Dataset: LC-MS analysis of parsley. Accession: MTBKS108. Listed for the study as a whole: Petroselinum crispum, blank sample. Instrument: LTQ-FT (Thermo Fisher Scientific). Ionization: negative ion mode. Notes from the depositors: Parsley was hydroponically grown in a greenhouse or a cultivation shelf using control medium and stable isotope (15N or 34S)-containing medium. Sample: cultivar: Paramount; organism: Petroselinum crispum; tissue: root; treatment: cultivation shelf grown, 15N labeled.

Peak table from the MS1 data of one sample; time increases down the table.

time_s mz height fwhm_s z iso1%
820 269.052 5.6e4 17 1 13
820 471.149 4.2e4 17 - -
820 287.039 3.4e4 15 - -
820 813.265 3.1e4 42 1 46
820 615.181 2.1e4 9 - -
820 489.159 1.6e4 10 - -
820 484.016 1.3e4 17 - -
820 831.179 1.3e4 25 - -
820 219.015 1.2e4 15 - -
822 471.076 6.4e4 13 - -
822 251.041 3.4e4 24 - -
822 547.215 2.7e4 9 - -
822 517.204 2.6e4 9 - -
822 205.035 2.6e4 13 - -
822 1035.327 2.1e4 13 - -
822 1197.381 1.3e4 9 1 49
824 635.145 4.6e4 11 - -
824 579.137 3.8e4 11 - -
824 698.123 1.6e4 11 - -
824 383.083 1.3e4 15 - -
824 515.126 1.3e4 18 - -
826 223.046 4.9e4 8 - -
826 457.097 4.9e4 6 - -
826 401.130 3.0e4 6 - -
826 533.136 2.8e4 13 - -
826 205.036 2.3e4 13 - -
828 371.083 4.2e4 6 - -
828 601.130 3.7e4 15 - -
828 727.214 1.9e4 6 - -
828 1381.894 1.5e4 14 - -
828 563.182 1.4e4 16 - -
830 985.290 6.8e4 14 1 49
830 1147.344 6.4e4 5 - -
830 209.066 6.0e4 7 - -
830 947.311 5.8e4 5 - -
830 663.198 3.3e4 7 - -
830 399.078 3.2e4 7 - -
830 531.157 3.1e4 10 - -
830 614.193 3.0e4 12 - -
830 690.966 2.6e4 14 - -
830 621.189 2.5e4 9 - -
830 552.776 2.3e4 12 - -
830 603.178 2.1e4 12 - -
830 789.680 2.0e4 9 - -
830 368.522 1.5e4 12 - -
830 502.525 1.5e4 20 - -
830 921.282 1.3e4 14 - -
830 325.166 1.3e4 14 - -
832 133.014 6.1e4 5 - -
832 769.225 6.1e4 14 - -
832 777.194 5.9e4 10 - -
832 845.113 5.4e4 8 - -
832 781.225 5.4e4 8 1 43
832 695.188 5.1e4 9 - -
832 1047.290 5.0e4 5 - -
832 497.114 4.9e4 5 - -
832 690.953 4.4e4 7 - -
832 175.024 4.4e4 5 - -
832 616.129 4.2e4 10 - -
832 513.109 4.1e4 5 - -
832 943.280 3.6e4 5 - -
832 441.088 3.4e4 8 - -
832 552.766 3.1e4 12 - -
832 191.020 3.0e4 8 - -
832 191.019 2.9e4 12 - -
832 438.102 2.8e4 5 - -
832 835.200 2.7e4 8 - -
832 615.114 2.6e4 8 - -
832 531.146 2.5e4 5 - -
832 803.102 2.4e4 14 - -
832 264.070 2.3e4 8 - -
832 457.120 2.2e4 8 - -
832 480.494 2.2e4 14 - -
832 517.348 2.1e4 12 - -
832 455.093 2.0e4 8 - -
832 933.153 1.9e4 8 - -
832 1105.514 1.9e4 18 - -
832 368.513 1.9e4 16 - -
832 471.099 1.9e4 8 - -
832 1107.073 1.8e4 12 - -
832 345.482 1.7e4 16 - -
832 481.781 1.7e4 14 - -
832 565.118 1.6e4 5 - -
832 502.516 1.5e4 12 - -
832 559.177 1.4e4 16 - -
832 517.596 1.4e4 12 - -
832 448.262 1.4e4 16 - -
832 844.116 1.3e4 10 - -
832 750.994 1.3e4 14 - -
832 650.186 1.3e4 12 - -
832 842.118 1.3e4 12 - -
832 517.472 1.2e4 18 - -
834 887.288 6.0e4 8 1 40
834 485.100 4.1e4 8 - -
834 427.109 3.7e4 10 - -
834 811.199 3.4e4 8 - -
834 765.193 3.1e4 8 - -
834 455.104 3.0e4 12 - -
834 613.696 2.8e4 12 2 50
834 175.025 2.4e4 12 - -
